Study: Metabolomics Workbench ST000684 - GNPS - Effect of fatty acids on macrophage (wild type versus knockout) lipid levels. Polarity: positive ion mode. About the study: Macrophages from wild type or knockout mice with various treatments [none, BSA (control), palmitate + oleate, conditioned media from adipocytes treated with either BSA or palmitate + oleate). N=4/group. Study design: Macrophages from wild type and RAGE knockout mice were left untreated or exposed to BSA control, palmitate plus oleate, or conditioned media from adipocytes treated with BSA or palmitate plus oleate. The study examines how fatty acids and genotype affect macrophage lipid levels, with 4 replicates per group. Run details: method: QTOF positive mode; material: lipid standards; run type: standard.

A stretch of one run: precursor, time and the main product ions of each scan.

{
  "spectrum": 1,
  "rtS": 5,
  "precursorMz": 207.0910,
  "productMz": [55.058, 80.949, 105.951, 119.084, 133.079, 137.003, 148.084, 150.021, 151.021, 151.032, 151.102, 165.955, 172.106, 190.026, 207.089],
  "intensity": [19, 23, 9, 38, 60, 68, 11, 21, 53, 57, 43, 34, 19, 60, 100]
}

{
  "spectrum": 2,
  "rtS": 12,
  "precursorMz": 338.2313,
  "productMz": [59.062, 60.064, 60.082, 149.021, 256.959, 279.090, 279.155, 280.094, 321.259],
  "intensity": [100, 17, 16, 7, 6, 5, 5, 6, 6]
}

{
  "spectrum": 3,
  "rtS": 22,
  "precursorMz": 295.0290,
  "productMz": [213.025, 295.027],
  "intensity": [100, 27]
}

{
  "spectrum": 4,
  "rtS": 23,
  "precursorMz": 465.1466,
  "productMz": [104.991, 186.994, 301.140, 465.147],
  "intensity": [6, 17, 100, 20]
}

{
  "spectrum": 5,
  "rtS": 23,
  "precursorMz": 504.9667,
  "productMz": [104.992, 186.994, 227.121, 268.998, 422.962, 444.987, 504.967],
  "intensity": [23, 60, 4, 100, 71, 5, 69]
}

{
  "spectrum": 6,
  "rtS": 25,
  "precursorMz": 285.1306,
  "productMz": [59.066, 104.992, 120.967, 120.991, 123.045, 135.002, 142.086, 154.118, 164.920, 164.960, 165.003, 181.012, 202.964, 203.063, 209.076, 213.104, 225.057, 229.103, 243.141, 267.162, 267.185, 285.129],
  "intensity": [3, 2, 9, 2, 2, 6, 3, 2, 3, 2, 1, 4, 20, 7, 1, 3, 5, 2, 2, 1, 2, 100]
}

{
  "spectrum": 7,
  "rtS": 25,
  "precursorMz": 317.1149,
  "productMz": [59.064, 203.056, 235.055, 235.094, 235.138, 256.959, 257.038, 257.073, 257.136, 258.967, 299.151, 317.115],
  "intensity": [1, 1, 1, 3, 1, 2, 1, 1, 13, 1, 1, 100]
}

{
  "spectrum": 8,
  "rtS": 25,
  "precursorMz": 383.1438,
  "productMz": [301.141, 383.147],
  "intensity": [100, 13]
}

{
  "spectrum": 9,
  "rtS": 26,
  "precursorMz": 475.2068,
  "productMz": [59.063, 88.113, 89.122, 113.064, 128.953, 197.076, 251.041, 295.195, 301.137, 301.150, 307.102, 317.124, 354.974, 363.175, 363.195, 393.155, 393.293, 415.144, 419.237, 431.008, 458.157, 475.209],
  "intensity": [3, 9, 1, 2, 2, 3, 5, 2, 3, 2, 3, 1, 2, 3, 1, 3, 5, 4, 7, 2, 4, 100]
}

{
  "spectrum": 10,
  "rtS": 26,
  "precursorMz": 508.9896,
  "productMz": [105.034, 123.091, 128.954, 231.062, 231.107, 231.174, 262.983, 273.155, 301.144, 342.911, 344.982, 404.924, 405.151, 409.161, 446.893, 449.199, 465.188, 491.179, 492.207, 492.290, 492.312, 508.991],
  "intensity": [8, 18, 10, 11, 18, 6, 43, 7, 80, 16, 100, 7, 7, 7, 15, 21, 39, 7, 8, 14, 8, 38]
}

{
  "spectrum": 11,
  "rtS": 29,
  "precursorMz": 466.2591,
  "productMz": [88.112, 97.065, 113.058, 131.068, 147.116, 159.120, 165.090, 209.112, 255.105, 302.152, 307.150, 323.209, 403.176, 431.229, 447.983, 448.215, 449.134, 449.212, 449.244, 449.266, 449.292, 466.266],
  "intensity": [5, 5, 5, 3, 2, 6, 2, 7, 5, 9, 14, 4, 13, 6, 3, 5, 29, 34, 8, 3, 8, 100]
}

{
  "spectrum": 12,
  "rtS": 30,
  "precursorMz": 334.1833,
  "productMz": [88.112, 101.062, 111.082, 131.069, 144.111, 169.083, 196.943, 225.146, 247.181, 255.228, 257.177, 281.055, 285.140, 285.184, 299.156, 299.188, 299.220, 317.153, 317.189, 317.210, 317.263, 334.181],
  "intensity": [11, 5, 4, 4, 4, 7, 4, 7, 8, 6, 5, 8, 4, 7, 10, 15, 10, 16, 9, 6, 9, 100]
}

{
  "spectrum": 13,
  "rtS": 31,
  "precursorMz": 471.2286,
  "productMz": [59.062, 85.079, 88.115, 113.058, 114.066, 128.956, 159.120, 181.089, 217.049, 247.125, 247.141, 248.130, 260.876, 301.135, 366.909, 372.196, 387.165, 410.909, 411.175, 454.213, 471.231],
  "intensity": [12, 3, 2, 3, 3, 1, 1, 2, 2, 2, 1, 2, 1, 3, 2, 1, 4, 1, 2, 5, 100]
}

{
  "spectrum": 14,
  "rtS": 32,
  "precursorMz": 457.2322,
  "productMz": [69.046, 70.050, 71.061, 457.229],
  "intensity": [2, 1, 31, 100]
}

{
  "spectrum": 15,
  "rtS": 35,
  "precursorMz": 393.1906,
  "productMz": [149.022, 150.027, 151.028, 153.072, 205.079, 228.911, 270.994, 273.129, 333.177, 376.255, 393.188],
  "intensity": [4, 3, 2, 4, 1, 1, 1, 15, 1, 5, 100]
}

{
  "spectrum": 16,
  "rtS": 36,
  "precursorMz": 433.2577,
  "productMz": [119.085, 120.088, 135.080, 136.083, 281.138, 282.141, 416.215],
  "intensity": [30, 18, 12, 7, 4, 6, 100]
}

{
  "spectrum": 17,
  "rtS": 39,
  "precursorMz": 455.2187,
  "productMz": [59.066, 69.047, 105.072, 121.066, 266.974, 309.236, 387.178, 395.105, 395.128, 437.342, 438.348, 455.217],
  "intensity": [3, 34, 6, 2, 2, 2, 14, 4, 5, 3, 4, 100]
}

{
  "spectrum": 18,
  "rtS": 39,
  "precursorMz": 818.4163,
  "productMz": [119.086, 281.142, 387.182, 404.204, 415.211, 432.237, 818.409],
  "intensity": [9, 6, 21, 13, 100, 53, 32]
}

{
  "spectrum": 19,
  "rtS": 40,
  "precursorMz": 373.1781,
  "productMz": [59.062, 60.082, 88.112, 213.922, 271.944, 310.939, 312.979, 313.210, 314.163, 338.308, 340.241, 355.106, 356.115, 356.144, 356.297, 373.178],
  "intensity": [62, 3, 3, 3, 17, 3, 5, 5, 3, 3, 5, 3, 12, 4, 15, 100]
}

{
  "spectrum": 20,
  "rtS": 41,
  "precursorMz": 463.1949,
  "productMz": [59.062, 119.091, 185.157, 222.960, 280.856, 296.880, 298.919, 298.952, 301.141, 340.863, 340.927, 342.015, 358.878, 358.929, 402.965, 418.222, 428.236, 428.313, 430.077, 445.212, 445.239, 463.198],
  "intensity": [19, 2, 2, 2, 2, 2, 4, 3, 7, 4, 5, 4, 2, 2, 5, 7, 2, 10, 5, 5, 2, 100]
}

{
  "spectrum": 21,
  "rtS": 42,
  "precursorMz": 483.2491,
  "productMz": [69.046, 119.085, 135.080, 281.138, 415.211, 483.249],
  "intensity": [24, 11, 3, 3, 28, 100]
}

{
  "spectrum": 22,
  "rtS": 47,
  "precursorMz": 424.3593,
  "productMz": [89.061, 105.069, 133.084, 149.024, 177.112, 195.118, 239.148, 362.939, 371.287, 389.308, 406.247, 406.360, 407.146, 407.318, 407.338, 424.365],
  "intensity": [10, 9, 13, 4, 6, 6, 70, 4, 5, 3, 4, 3, 33, 6, 28, 100]
}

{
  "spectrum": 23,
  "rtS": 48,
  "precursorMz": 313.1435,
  "productMz": [91.054, 149.022, 205.084, 239.068, 313.143],
  "intensity": [74, 100, 27, 5, 39]
}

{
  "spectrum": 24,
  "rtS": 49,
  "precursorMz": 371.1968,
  "productMz": [59.062, 129.052, 166.947, 268.268, 268.977, 354.330, 371.198],
  "intensity": [79, 10, 4, 4, 14, 4, 100]
}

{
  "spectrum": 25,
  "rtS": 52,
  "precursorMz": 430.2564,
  "productMz": [59.064, 88.113, 102.129, 147.068, 311.293, 333.293, 377.259, 395.244, 395.326, 413.199, 413.250, 413.343, 430.259],
  "intensity": [5, 90, 4, 5, 17, 8, 6, 4, 10, 9, 4, 5, 100]
}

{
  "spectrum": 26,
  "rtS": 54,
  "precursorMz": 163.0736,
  "productMz": [77.038, 89.058, 91.053, 102.090, 102.965, 103.092, 103.953, 105.034, 133.079, 134.094, 145.003, 145.067, 146.098, 147.093, 148.099, 163.075],
  "intensity": [41, 5, 5, 6, 5, 5, 4, 78, 4, 7, 4, 6, 5, 7, 6, 100]
}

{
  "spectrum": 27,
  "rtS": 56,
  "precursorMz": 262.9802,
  "productMz": [82.998, 98.976, 101.008, 101.949, 101.974, 104.992, 139.035, 142.087, 142.976, 143.016, 143.035, 143.054, 162.006, 179.090, 180.977, 203.030, 203.042, 203.075, 203.111, 221.130, 228.135, 262.981],
  "intensity": [28, 5, 44, 15, 5, 28, 12, 5, 5, 27, 9, 64, 9, 5, 21, 5, 10, 57, 62, 8, 7, 100]
}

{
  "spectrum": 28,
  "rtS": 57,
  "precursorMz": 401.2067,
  "productMz": [59.063, 88.112, 89.114, 214.955, 280.931, 296.950, 296.962, 296.994, 300.181, 340.943, 340.968, 341.088, 341.101, 341.147, 384.309, 401.207],
  "intensity": [48, 16, 6, 3, 3, 3, 4, 2, 3, 2, 3, 9, 2, 2, 3, 100]
}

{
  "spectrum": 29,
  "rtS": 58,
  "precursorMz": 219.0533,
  "productMz": [54.986, 98.975, 158.995, 159.032, 203.144],
  "intensity": [8, 100, 20, 40, 6]
}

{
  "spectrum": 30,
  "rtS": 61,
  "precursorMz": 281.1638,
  "productMz": [121.026, 149.022, 150.025, 151.027, 205.087, 206.087, 207.090, 281.163],
  "intensity": [4, 60, 76, 100, 5, 7, 19, 34]
}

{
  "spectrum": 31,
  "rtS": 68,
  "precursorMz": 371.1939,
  "productMz": [59.062, 129.055, 166.952, 268.977, 371.197],
  "intensity": [83, 7, 4, 15, 100]
}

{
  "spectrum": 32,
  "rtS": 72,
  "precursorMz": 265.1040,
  "productMz": [72.046, 84.992, 100.076, 102.966, 107.073, 121.027, 145.013, 145.052, 149.022, 165.065, 182.129, 182.167, 205.084, 205.111, 205.200, 223.125, 230.110, 246.921, 247.137, 247.198, 248.233, 265.104],
  "intensity": [20, 4, 45, 5, 6, 7, 6, 11, 100, 6, 5, 5, 7, 10, 5, 5, 5, 6, 10, 5, 18, 72]
}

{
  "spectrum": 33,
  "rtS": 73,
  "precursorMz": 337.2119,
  "productMz": [59.063, 279.091, 337.213],
  "intensity": [100, 5, 57]
}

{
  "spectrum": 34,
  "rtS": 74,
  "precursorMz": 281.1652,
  "productMz": [149.022, 150.026, 151.027, 206.087, 207.091, 281.166],
  "intensity": [52, 82, 100, 8, 17, 22]
}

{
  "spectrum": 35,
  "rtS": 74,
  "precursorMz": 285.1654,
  "productMz": [59.068, 98.986, 116.961, 124.074, 142.088, 155.030, 164.996, 165.006, 173.037, 181.014, 184.090, 184.104, 201.128, 224.940, 224.982, 225.035, 225.062, 229.102, 229.111, 267.199, 268.203, 285.167],
  "intensity": [3, 2, 4, 1, 9, 19, 1, 10, 3, 12, 3, 2, 7, 2, 2, 2, 3, 5, 3, 4, 2, 100]
}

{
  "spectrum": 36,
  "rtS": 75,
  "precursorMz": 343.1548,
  "productMz": [59.063, 105.032, 163.073, 301.142, 302.143, 326.206, 327.077],
  "intensity": [5, 8, 31, 16, 100, 5, 5]
}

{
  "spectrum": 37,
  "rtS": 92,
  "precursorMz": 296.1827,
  "productMz": [149.023, 205.085, 279.159],
  "intensity": [100, 18, 20]
}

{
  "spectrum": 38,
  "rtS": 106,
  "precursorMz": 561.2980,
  "productMz": [59.062, 283.125, 283.222, 301.139, 398.297, 414.289, 436.928, 440.868, 440.974, 455.936, 456.815, 460.171, 483.890, 499.973, 501.113, 501.199, 525.893, 526.342, 526.901, 543.388, 544.385, 561.294],
  "intensity": [12, 2, 9, 3, 2, 2, 2, 2, 3, 2, 1, 3, 1, 1, 5, 3, 1, 3, 2, 1, 5, 100]
}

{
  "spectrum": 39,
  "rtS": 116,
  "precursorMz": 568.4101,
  "productMz": [184.072, 492.343, 510.355, 568.408],
  "intensity": [10, 6, 100, 15]
}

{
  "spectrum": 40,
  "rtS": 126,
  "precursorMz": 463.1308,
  "productMz": [59.062, 149.043, 167.055, 207.031, 223.063, 267.000, 281.051, 297.083, 301.139, 341.020, 342.022, 355.069, 371.104, 380.960, 428.310, 429.085, 430.090, 445.123, 446.124, 463.136],
  "intensity": [11, 12, 5, 35, 64, 20, 100, 40, 14, 9, 5, 31, 34, 5, 9, 5, 6, 14, 10, 34]
}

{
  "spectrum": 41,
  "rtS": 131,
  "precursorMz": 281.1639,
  "productMz": [149.022, 150.025, 151.028, 206.088, 207.091, 281.161],
  "intensity": [64, 90, 100, 7, 18, 30]
}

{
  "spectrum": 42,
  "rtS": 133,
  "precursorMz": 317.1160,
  "productMz": [59.060, 98.973, 256.964, 257.268, 299.262, 300.189, 300.260, 300.297, 317.116],
  "intensity": [2, 6, 44, 4, 2, 2, 3, 4, 100]
}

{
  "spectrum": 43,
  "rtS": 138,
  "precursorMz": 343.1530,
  "productMz": [105.033, 163.074, 256.168, 264.272, 285.168, 301.141, 302.144, 308.258, 326.269, 343.155],
  "intensity": [6, 19, 5, 5, 5, 16, 100, 23, 34, 6]
}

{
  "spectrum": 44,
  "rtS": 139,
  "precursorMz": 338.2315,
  "productMz": [59.062, 60.062, 60.082, 149.023, 279.150, 280.103],
  "intensity": [100, 8, 14, 8, 4, 5]
}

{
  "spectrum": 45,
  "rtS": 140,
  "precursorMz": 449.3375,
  "productMz": [59.062, 88.114, 198.966, 284.910, 301.134, 327.001, 328.943, 329.014, 349.242, 449.335],
  "intensity": [41, 5, 2, 2, 6, 2, 2, 2, 3, 100]
}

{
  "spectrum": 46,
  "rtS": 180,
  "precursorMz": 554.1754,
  "productMz": [207.031, 223.062, 266.998, 281.050, 297.081, 355.069, 371.100, 519.138, 537.148, 554.175],
  "intensity": [9, 22, 16, 19, 5, 64, 100, 5, 10, 30]
}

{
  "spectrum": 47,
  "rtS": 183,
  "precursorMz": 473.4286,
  "productMz": [59.062, 88.080, 88.113, 195.114, 212.163, 219.160, 301.141, 411.894, 413.112, 413.269, 413.286, 414.264, 415.275, 420.359, 438.366, 455.341, 473.430],
  "intensity": [19, 4, 81, 6, 7, 3, 19, 3, 3, 31, 9, 9, 6, 3, 6, 8, 100]
}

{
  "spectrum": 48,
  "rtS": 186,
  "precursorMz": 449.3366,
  "productMz": [59.062, 104.991, 315.223, 367.283, 389.265, 449.338],
  "intensity": [48, 3, 3, 38, 10, 100]
}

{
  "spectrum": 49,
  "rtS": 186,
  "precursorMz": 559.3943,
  "productMz": [59.062, 248.123, 279.169, 280.104, 281.138, 291.156, 292.159, 299.142, 309.216, 367.282, 368.286, 411.285, 412.298, 412.314, 455.204, 499.174, 499.290, 511.151, 524.443, 525.907, 557.626, 559.396],
  "intensity": [11, 1, 1, 1, 1, 1, 1, 1, 1, 1, 1, 1, 1, 2, 1, 4, 2, 1, 1, 1, 1, 100]
}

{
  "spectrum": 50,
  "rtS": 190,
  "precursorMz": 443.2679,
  "productMz": [309.208, 383.248, 443.266],
  "intensity": [92, 13, 100]
}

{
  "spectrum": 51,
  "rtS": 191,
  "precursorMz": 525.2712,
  "productMz": [213.004, 391.213, 465.249, 525.274],
  "intensity": [4, 19, 100, 39]
}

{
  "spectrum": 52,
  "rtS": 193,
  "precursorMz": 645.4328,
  "productMz": [301.141, 367.281, 645.437],
  "intensity": [100, 12, 30]
}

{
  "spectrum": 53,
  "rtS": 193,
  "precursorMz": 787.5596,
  "productMz": [309.212, 383.249, 397.298, 401.258, 443.268, 635.490, 653.508, 727.542, 787.560],
  "intensity": [16, 7, 3, 6, 68, 6, 6, 32, 100]
}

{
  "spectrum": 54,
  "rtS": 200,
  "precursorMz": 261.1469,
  "productMz": [98.976, 99.975, 101.948, 140.001, 141.005, 141.036, 159.024, 159.033, 160.002, 160.034, 201.018, 201.061],
  "intensity": [100, 19, 5, 30, 21, 7, 6, 23, 10, 12, 26, 9]
}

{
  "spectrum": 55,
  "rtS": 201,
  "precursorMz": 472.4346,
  "productMz": [101.108, 102.129, 185.085, 413.268, 414.263, 455.369],
  "intensity": [7, 100, 12, 54, 28, 6]
}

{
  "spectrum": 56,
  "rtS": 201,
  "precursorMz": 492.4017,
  "productMz": [102.127, 251.043, 307.112, 363.175, 419.236, 475.295, 492.404],
  "intensity": [100, 5, 8, 28, 10, 31, 64]
}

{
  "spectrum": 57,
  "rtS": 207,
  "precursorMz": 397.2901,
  "productMz": [59.060, 88.109, 119.026, 119.087, 127.089, 155.031, 173.042, 216.943, 237.105, 256.956, 256.972, 285.166, 311.971, 319.337, 337.173, 338.981, 379.229, 397.295],
  "intensity": [1, 1, 3, 1, 1, 9, 11, 2, 1, 1, 2, 16, 1, 1, 1, 1, 2, 100]
}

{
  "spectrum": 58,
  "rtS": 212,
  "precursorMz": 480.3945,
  "productMz": [88.113, 89.116, 167.993, 439.316, 462.247, 463.399, 480.396],
  "intensity": [49, 19, 10, 6, 5, 9, 100]
}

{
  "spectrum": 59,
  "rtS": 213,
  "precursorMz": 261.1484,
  "productMz": [54.987, 88.115, 98.975, 99.976, 139.999, 140.992, 141.003, 141.042, 159.026, 159.033, 160.004, 160.040, 201.059, 219.079, 244.181],
  "intensity": [5, 17, 100, 35, 23, 6, 16, 8, 6, 22, 27, 27, 37, 14, 15]
}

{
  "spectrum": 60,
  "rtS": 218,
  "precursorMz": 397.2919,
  "productMz": [59.064, 88.112, 119.026, 149.022, 155.030, 172.050, 173.042, 209.077, 213.165, 232.948, 256.967, 276.942, 285.168, 295.908, 336.965, 337.301, 338.352, 379.301, 379.316, 379.364, 380.348, 397.294],
  "intensity": [2, 2, 4, 1, 15, 1, 16, 1, 1, 1, 3, 2, 17, 1, 1, 1, 1, 1, 1, 1, 2, 100]
}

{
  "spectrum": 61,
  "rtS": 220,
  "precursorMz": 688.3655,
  "productMz": [105.068, 149.021, 150.027, 167.033, 205.084, 279.157, 280.161, 285.170, 391.281, 392.288, 393.289, 397.225, 431.224, 503.314, 511.244, 549.276, 551.289, 653.470, 653.516, 671.348, 671.488, 688.367],
  "intensity": [9, 31, 16, 14, 11, 28, 31, 10, 44, 77, 58, 9, 31, 29, 12, 8, 57, 15, 10, 85, 23, 100]
}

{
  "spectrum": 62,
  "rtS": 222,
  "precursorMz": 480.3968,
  "productMz": [88.113, 89.116, 90.121, 167.992, 239.145, 414.263, 439.320, 462.228, 462.249, 463.399, 480.394],
  "intensity": [55, 21, 3, 13, 4, 4, 7, 3, 7, 13, 100]
}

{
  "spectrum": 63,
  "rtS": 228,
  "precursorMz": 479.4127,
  "productMz": [88.112, 89.116],
  "intensity": [100, 23]
}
